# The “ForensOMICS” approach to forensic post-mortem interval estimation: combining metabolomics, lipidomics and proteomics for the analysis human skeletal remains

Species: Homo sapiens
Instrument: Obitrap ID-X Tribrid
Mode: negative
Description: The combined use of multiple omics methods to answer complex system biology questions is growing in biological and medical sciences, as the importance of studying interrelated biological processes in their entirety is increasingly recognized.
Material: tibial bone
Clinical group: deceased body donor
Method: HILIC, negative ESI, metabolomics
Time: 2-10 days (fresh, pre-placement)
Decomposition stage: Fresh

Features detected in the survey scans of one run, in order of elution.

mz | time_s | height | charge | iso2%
383.351 | 174 | 3.4e4 | - | -
419.300 | 174 | 3.1e4 | - | -
431.190 | 174 | 3.0e4 | - | -
547.179 | 174 | 5.0e4 | - | -
715.453 | 174 | 3.9e4 | - | -
689.436 | 174 | 3.6e4 | 1 | -
477.156 | 174 | 2.9e4 | - | -
726.480 | 175 | 7.1e4 | - | -
716.456 | 175 | 6.1e4 | - | -
625.260 | 175 | 3.2e4 | - | -
360.266 | 175 | 1.2e5 | - | -
509.328 | 175 | 1.2e5 | 1 | -
496.339 | 175 | 1.1e5 | 1 | -
729.499 | 175 | 7.6e4 | - | -
703.477 | 175 | 5.4e4 | - | -
362.263 | 175 | 4.7e4 | - | -
605.404 | 175 | 4.5e4 | 1 | -
585.398 | 175 | 4.1e4 | - | -
644.401 | 175 | 3.9e4 | - | -
739.534 | 175 | 3.9e4 | - | -
650.366 | 175 | 3.7e4 | - | -
477.357 | 175 | 3.7e4 | - | -
387.285 | 175 | 3.6e4 | - | -
602.393 | 175 | 3.4e4 | - | -
369.157 | 176 | 1.2e5 | - | -
700.465 | 176 | 5.7e4 | - | -
633.341 | 176 | 5.4e4 | - | -
479.318 | 176 | 4.6e4 | - | -
541.372 | 176 | 4.4e4 | - | -
779.490 | 176 | 3.3e4 | - | -
751.141 | 176 | 3.2e4 | - | -
695.507 | 176 | 3.0e4 | - | -
880.585 | 177 | 4.1e4 | - | -
825.479 | 178 | 8.2e4 | 1 | -
578.448 | 178 | 7.6e4 | - | -
387.201 | 178 | 6.3e4 | 1 | -
655.360 | 178 | 2.9e4 | - | -
773.376 | 179 | 4.4e4 | - | -
552.365 | 180 | 1.2e5 | 1 | -
645.128 | 180 | 1.1e5 | 1 | 63
650.866 | 180 | 4.6e4 | - | -
672.147 | 181 | 5.6e4 | - | -
673.148 | 181 | 4.1e4 | - | -
674.145 | 181 | 3.7e4 | - | -
582.878 | 182 | 7.9e4 | - | -
467.336 | 182 | 3.7e4 | 1 | -
684.338 | 182 | 3.5e4 | - | -
527.393 | 183 | 1.3e5 | 1 | -
537.378 | 183 | 1.2e5 | 1 | -
582.375 | 184 | 6.5e4 | 1 | -
600.287 | 184 | 4.4e4 | 1 | -
834.546 | 184 | 3.3e4 | - | -
847.590 | 184 | 3.3e4 | - | -
535.384 | 184 | 3.0e4 | 1 | -
532.300 | 184 | 7.9e4 | 1 | -
495.367 | 184 | 5.4e4 | 1 | -
791.565 | 184 | 4.0e4 | 1 | -
375.273 | 184 | 3.4e4 | - | -
697.408 | 184 | 3.1e4 | - | -
488.321 | 184 | 2.9e4 | - | -
668.275 | 184 | 2.9e4 | - | -
929.574 | 185 | 3.5e4 | - | -
656.823 | 185 | 4.0e4 | - | -
635.409 | 185 | 3.2e4 | 1 | -
817.580 | 186 | 3.4e4 | - | -
401.289 | 187 | 6.0e4 | 1 | -
391.260 | 187 | 5.2e4 | - | -
655.419 | 187 | 5.9e4 | 1 | -
576.861 | 187 | 3.5e4 | - | -
644.849 | 187 | 3.4e4 | - | -
805.173 | 188 | 6.4e4 | 1 | 56
977.596 | 188 | 5.1e4 | 1 | -
622.368 | 188 | 4.2e4 | - | -
580.396 | 188 | 4.1e4 | 1 | -
967.567 | 188 | 3.8e4 | 1 | 71
994.586 | 188 | 3.1e4 | - | -
628.416 | 188 | 3.6e4 | - | -
493.334 | 189 | 6.8e4 | 1 | -
881.170 | 189 | 6.4e4 | 1 | 59
681.493 | 189 | 3.5e4 | - | -
559.344 | 190 | 1.1e5 | 1 | -
466.328 | 190 | 7.9e4 | - | -
669.492 | 190 | 4.6e4 | 1 | -
517.298 | 190 | 4.4e4 | - | -
531.371 | 190 | 3.0e4 | - | -
446.261 | 190 | 3.0e4 | - | -
385.294 | 191 | 4.7e4 | - | -
412.121 | 192 | 6.4e4 | - | -
873.606 | 193 | 3.7e4 | 1 | -
731.329 | 193 | 2.9e4 | - | -
537.320 | 193 | 8.7e4 | 1 | -
445.258 | 193 | 8.7e4 | - | -
726.385 | 193 | 5.7e4 | - | -
724.809 | 193 | 3.3e4 | - | -
579.424 | 194 | 3.1e4 | - | -
572.851 | 194 | 3.0e4 | - | -
706.432 | 195 | 3.0e4 | - | -
718.853 | 195 | 2.9e4 | - | -
368.888 | 196 | 3.1e4 | - | -
442.352 | 196 | 3.9e4 | 1 | -
635.303 | 196 | 3.3e4 | - | -
513.333 | 197 | 9.8e4 | 1 | 32
521.325 | 197 | 6.5e4 | 1 | -
477.357 | 197 | 6.3e4 | 1 | -
730.327 | 197 | 5.4e4 | - | -
853.655 | 197 | 4.5e4 | 1 | -
605.334 | 197 | 3.0e4 | - | -
857.611 | 198 | 3.7e4 | - | -
504.863 | 198 | 3.0e4 | - | -
677.431 | 199 | 7.2e4 | 1 | -
593.476 | 199 | 4.3e4 | 1 | -
508.874 | 199 | 3.5e4 | - | -
772.374 | 200 | 6.3e4 | - | -
637.339 | 200 | 4.0e4 | - | -
827.495 | 200 | 7.8e4 | 1 | -
801.479 | 200 | 5.4e4 | 1 | -
523.362 | 201 | 1.3e5 | 1 | -
850.199 | 201 | 3.1e4 | 1 | -
849.199 | 201 | 3.0e4 | - | -
675.387 | 201 | 8.5e4 | - | -
660.399 | 201 | 8.3e4 | - | -
540.352 | 201 | 7.3e4 | - | -
607.324 | 201 | 4.2e4 | - | -
708.471 | 201 | 3.6e4 | - | -
572.341 | 201 | 3.5e4 | - | -
681.454 | 201 | 3.2e4 | - | -
520.908 | 202 | 1.3e5 | 1 | -
390.890 | 202 | 9.9e4 | - | -
772.483 | 202 | 8.4e4 | 1 | -
384.873 | 202 | 6.1e4 | - | -
721.486 | 202 | 5.8e4 | - | -
617.182 | 202 | 5.5e4 | - | -
693.467 | 202 | 3.9e4 | - | -
422.111 | 202 | 3.9e4 | - | -
700.464 | 202 | 3.9e4 | - | -
735.502 | 202 | 3.3e4 | - | -
743.476 | 202 | 3.1e4 | - | -
458.877 | 203 | 7.7e4 | - | -
596.391 | 203 | 6.6e4 | 1 | -
561.300 | 203 | 5.8e4 | 1 | -
549.195 | 203 | 5.3e4 | - | -
396.257 | 203 | 4.8e4 | - | -
740.602 | 203 | 4.6e4 | 1 | -
650.367 | 203 | 4.5e4 | - | -
724.462 | 203 | 4.5e4 | - | -
730.573 | 203 | 4.4e4 | 1 | -
755.490 | 203 | 3.5e4 | 1 | -
390.901 | 203 | 3.3e4 | - | -
691.448 | 203 | 3.2e4 | 1 | -
409.289 | 203 | 3.1e4 | - | -
751.495 | 203 | 3.1e4 | - | -
694.497 | 203 | 2.9e4 | - | -
439.282 | 203 | 1.2e5 | 1 | 43
468.313 | 203 | 1.1e5 | 1 | -
729.623 | 203 | 9.7e4 | 1 | -
731.439 | 203 | 7.3e4 | - | -
606.322 | 203 | 5.4e4 | - | -
397.087 | 203 | 4.8e4 | - | -
431.191 | 203 | 4.8e4 | - | -
683.467 | 203 | 4.6e4 | - | -
469.127 | 203 | 4.5e4 | - | -
747.506 | 203 | 4.3e4 | - | -
691.186 | 203 | 3.5e4 | - | -
591.353 | 203 | 3.4e4 | - | -
987.616 | 203 | 3.1e4 | - | -
701.477 | 204 | 1.4e5 | - | -
569.334 | 204 | 1.3e5 | 1 | 17
685.486 | 204 | 1.2e5 | - | -
691.534 | 204 | 1.1e5 | 1 | -
648.368 | 204 | 9.7e4 | - | -
381.193 | 204 | 9.6e4 | - | -
526.866 | 204 | 8.1e4 | - | -
725.480 | 204 | 7.8e4 | - | -
592.295 | 204 | 7.2e4 | 1 | -
402.161 | 204 | 6.6e4 | - | -
675.458 | 204 | 6.3e4 | 1 | -
688.389 | 204 | 6.3e4 | - | -
699.461 | 204 | 6.2e4 | - | -
531.344 | 204 | 6.2e4 | - | -
438.287 | 204 | 6.2e4 | - | -
536.197 | 204 | 6.0e4 | - | -
411.268 | 204 | 5.6e4 | - | -
685.169 | 204 | 5.5e4 | - | -
710.486 | 204 | 5.4e4 | - | -
684.423 | 204 | 5.1e4 | - | -
559.303 | 204 | 4.7e4 | 1 | -
451.175 | 204 | 4.6e4 | - | -
619.386 | 204 | 4.0e4 | - | -
377.299 | 204 | 4.0e4 | - | -
601.376 | 204 | 3.8e4 | - | -
797.501 | 204 | 3.5e4 | 1 | -
452.311 | 204 | 3.1e4 | - | -
719.483 | 204 | 1.2e5 | 1 | -
726.480 | 204 | 6.4e4 | - | -
715.453 | 204 | 6.0e4 | 1 | -
693.493 | 204 | 4.1e4 | - | -
1036.693 | 204 | 3.9e4 | - | -
434.297 | 204 | 3.3e4 | - | -
404.289 | 204 | 3.2e4 | - | -
855.447 | 204 | 3.0e4 | - | -
728.495 | 205 | 1.3e5 | - | -
494.358 | 205 | 7.2e4 | - | -
744.487 | 205 | 7.1e4 | - | -
683.420 | 205 | 6.8e4 | - | -
520.848 | 205 | 6.6e4 | - | -
839.621 | 205 | 5.8e4 | 1 | -
742.472 | 205 | 5.7e4 | 1 | -
805.620 | 205 | 5.1e4 | - | -
753.156 | 205 | 4.8e4 | - | -
519.352 | 205 | 4.6e4 | - | -
406.305 | 205 | 3.2e4 | - | -
528.164 | 205 | 2.9e4 | - | -
746.503 | 206 | 9.8e4 | - | -
781.506 | 206 | 6.2e4 | 1 | -
415.232 | 206 | 5.9e4 | - | -
717.468 | 206 | 5.8e4 | - | -
718.472 | 206 | 5.4e4 | - | -
732.437 | 206 | 4.7e4 | - | -
686.489 | 206 | 4.5e4 | - | -
618.351 | 206 | 4.1e4 | - | -
764.576 | 206 | 3.6e4 | - | -
512.176 | 206 | 3.5e4 | - | -
644.381 | 206 | 3.5e4 | - | -
484.328 | 206 | 3.3e4 | - | -
750.478 | 206 | 3.2e4 | - | -
362.281 | 206 | 1.5e5 | 1 | 28
702.478 | 206 | 1.1e5 | - | -
433.294 | 206 | 8.5e4 | - | -
499.354 | 206 | 8.0e4 | 1 | 44
439.352 | 206 | 7.0e4 | - | -
698.447 | 206 | 4.0e4 | - | -
389.300 | 206 | 3.7e4 | - | -
845.609 | 206 | 3.2e4 | 1 | -
370.159 | 206 | 3.0e4 | - | -
564.388 | 207 | 1.2e5 | 1 | -
727.497 | 207 | 1.2e5 | - | -
745.492 | 207 | 3.0e4 | - | -
697.443 | 207 | 2.9e4 | - | -
827.495 | 207 | 1.3e5 | 1 | 20
495.367 | 207 | 1.1e5 | - | -
593.365 | 207 | 9.5e4 | 1 | -
517.388 | 207 | 7.6e4 | - | -
613.429 | 207 | 4.4e4 | 1 | -
686.428 | 207 | 4.4e4 | - | -
752.529 | 207 | 4.0e4 | - | -
689.392 | 207 | 3.2e4 | - | -
681.492 | 208 | 9.8e4 | 1 | -
849.606 | 208 | 4.8e4 | 1 | -
471.309 | 208 | 3.9e4 | - | -
583.213 | 208 | 3.7e4 | - | -
541.336 | 209 | 1.1e5 | 1 | -
841.473 | 209 | 3.0e4 | 1 | -
452.860 | 210 | 6.5e4 | - | -
825.479 | 210 | 4.7e4 | 1 | -
805.580 | 210 | 3.0e4 | - | -
558.326 | 210 | 2.9e4 | - | -
403.262 | 210 | 1.3e5 | 1 | -
772.374 | 210 | 6.8e4 | - | -
833.611 | 210 | 6.5e4 | 1 | -
387.095 | 210 | 5.8e4 | - | -
875.621 | 210 | 4.1e4 | - | -
655.313 | 210 | 3.5e4 | 1 | -
831.596 | 210 | 3.3e4 | - | -
719.147 | 211 | 1.2e5 | 1 | 76
746.165 | 211 | 1.1e5 | 1 | 47
524.370 | 212 | 7.1e4 | - | -
876.624 | 212 | 3.0e4 | - | -
558.363 | 213 | 5.5e4 | 1 | -
655.351 | 213 | 4.7e4 | 1 | -
495.220 | 214 | 1.4e5 | 1 | -
541.372 | 214 | 8.8e4 | - | -
791.565 | 214 | 8.5e4 | 1 | -
763.461 | 214 | 7.7e4 | 1 | 35
859.626 | 214 | 6.3e4 | - | -
531.344 | 214 | 6.2e4 | 1 | -
451.341 | 214 | 3.9e4 | - | -
496.370 | 214 | 3.7e4 | - | -
466.243 | 215 | 9.2e4 | 1 | -
444.222 | 215 | 9.1e4 | 1 | -
463.377 | 215 | 3.9e4 | - | -
471.258 | 215 | 3.9e4 | 1 | -
818.550 | 215 | 3.1e4 | 1 | -
613.478 | 216 | 3.2e4 | - | -
860.630 | 216 | 3.1e4 | - | -
793.579 | 218 | 8.3e4 | 1 | -
596.487 | 218 | 3.3e4 | - | -
747.539 | 218 | 3.2e4 | 1 | -
431.311 | 219 | 4.6e4 | - | -
817.580 | 220 | 1.0e5 | 1 | -
554.394 | 220 | 5.6e4 | 1 | -
915.593 | 221 | 1.1e5 | 1 | 25
615.445 | 221 | 5.1e4 | - | -
978.590 | 222 | 1.1e5 | 1 | 22
819.595 | 223 | 1.0e5 | 1 | -
879.192 | 223 | 4.7e4 | 1 | 57
879.653 | 223 | 3.6e4 | - | -
403.304 | 223 | 2.9e4 | - | -
955.189 | 225 | 4.5e4 | 1 | 78
577.445 | 225 | 1.4e5 | 1 | -
667.476 | 225 | 5.5e4 | - | -
821.610 | 225 | 5.1e4 | 1 | -
731.329 | 225 | 3.2e4 | 1 | -
397.087 | 225 | 2.9e4 | - | -
801.585 | 226 | 4.7e4 | - | -
662.839 | 227 | 3.6e4 | - | -
491.248 | 227 | 3.3e4 | - | -
851.622 | 227 | 3.1e4 | - | -
999.730 | 227 | 3.5e4 | 1 | -
847.626 | 227 | 3.1e4 | - | -
753.548 | 228 | 5.0e4 | - | -
505.330 | 230 | 1.1e5 | 1 | 10
451.341 | 230 | 1.0e5 | 1 | -
724.809 | 230 | 3.7e4 | - | -
423.325 | 230 | 3.6e4 | - | -
693.492 | 230 | 1.2e5 | 1 | -
459.325 | 230 | 3.7e4 | - | -
1041.739 | 230 | 3.1e4 | - | -
710.484 | 231 | 5.3e4 | - | -
383.145 | 232 | 3.0e4 | - | -
1025.744 | 233 | 4.1e4 | - | -
708.467 | 234 | 4.1e4 | - | -
841.601 | 234 | 3.5e4 | - | -
730.327 | 234 | 5.2e4 | - | -
473.253 | 234 | 3.8e4 | - | -
452.268 | 235 | 1.4e5 | 1 | 62
442.240 | 235 | 1.2e5 | 1 | 81
867.616 | 235 | 4.4e4 | 1 | -
446.234 | 236 | 3.9e4 | - | -
665.461 | 236 | 3.3e4 | 1 | -
445.240 | 236 | 2.9e4 | - | -
857.596 | 237 | 3.7e4 | 1 | -
1039.724 | 237 | 3.0e4 | - | -
696.511 | 238 | 3.0e4 | - | -
883.610 | 240 | 4.2e4 | 1 | -
861.642 | 242 | 2.9e4 | - | -
1167.694 | 242 | 6.6e4 | 1 | 28
495.302 | 244 | 6.3e4 | 1 | 40
383.351 | 244 | 3.0e4 | - | -
681.448 | 244 | 2.9e4 | - | -
691.476 | 244 | 8.9e4 | 1 | -
412.121 | 244 | 8.8e4 | - | -
726.384 | 244 | 6.1e4 | 1 | -
751.569 | 244 | 4.2e4 | - | -
767.565 | 244 | 3.0e4 | - | -
522.321 | 244 | 2.9e4 | 1 | -
361.124 | 245 | 4.3e4 | 1 | -
794.506 | 246 | 4.7e4 | 1 | -
605.334 | 248 | 3.8e4 | - | -
715.534 | 248 | 4.2e4 | - | -
749.554 | 250 | 3.5e4 | 1 | -
691.501 | 253 | 6.9e4 | 1 | -
675.482 | 253 | 6.1e4 | - | -
793.165 | 253 | 1.2e5 | 1 | 83
495.366 | 254 | 5.3e4 | 1 | -
778.511 | 256 | 2.9e4 | - | -
641.461 | 256 | 1.4e5 | 1 | 13
505.330 | 256 | 9.9e4 | 1 | -
789.585 | 258 | 3.0e4 | - | -
717.517 | 259 | 8.8e4 | 1 | -
658.451 | 259 | 5.2e4 | - | -
777.585 | 261 | 1.4e5 | 1 | -
793.581 | 261 | 1.2e5 | 1 | -
1019.699 | 261 | 7.8e4 | 1 | -
625.466 | 262 | 3.5e4 | 1 | -
684.467 | 263 | 1.0e5 | - | -
657.448 | 263 | 6.9e4 | - | -
781.454 | 263 | 4.5e4 | 1 | -
659.449 | 263 | 3.1e4 | - | -
508.370 | 264 | 4.2e4 | - | -
804.605 | 266 | 8.8e4 | - | -
459.325 | 266 | 8.0e4 | 1 | -
771.560 | 266 | 4.1e4 | - | -
685.467 | 266 | 4.8e4 | - | -
445.258 | 268 | 1.1e5 | - | -
652.485 | 268 | 4.1e4 | - | -
775.570 | 269 | 5.7e4 | 1 | -
669.490 | 269 | 8.3e4 | 1 | 20
954.211 | 269 | 3.5e4 | - | -
651.481 | 270 | 1.0e5 | - | -
686.481 | 270 | 3.0e4 | - | -
1004.707 | 270 | 3.5e4 | - | -
953.210 | 270 | 3.4e4 | - | -
1003.704 | 272 | 6.1e4 | - | -
594.852 | 273 | 4.9e4 | - | -
588.836 | 273 | 5.8e4 | - | -
1029.207 | 273 | 3.9e4 | 1 | 91
369.084 | 274 | 4.7e4 | - | -
802.589 | 274 | 3.7e4 | - | -
588.895 | 274 | 9.7e4 | 1 | -
650.866 | 274 | 7.3e4 | - | -
712.497 | 274 | 6.4e4 | - | -
718.853 | 274 | 4.2e4 | - | -
1153.716 | 275 | 5.1e4 | - | -
656.823 | 275 | 4.6e4 | - | -
656.883 | 275 | 4.3e4 | - | -
792.796 | 275 | 3.1e4 | - | -
801.585 | 276 | 5.5e4 | - | -
1154.720 | 276 | 3.7e4 | - | -
729.550 | 276 | 3.1e4 | 1 | -
583.375 | 277 | 3.3e4 | - | -
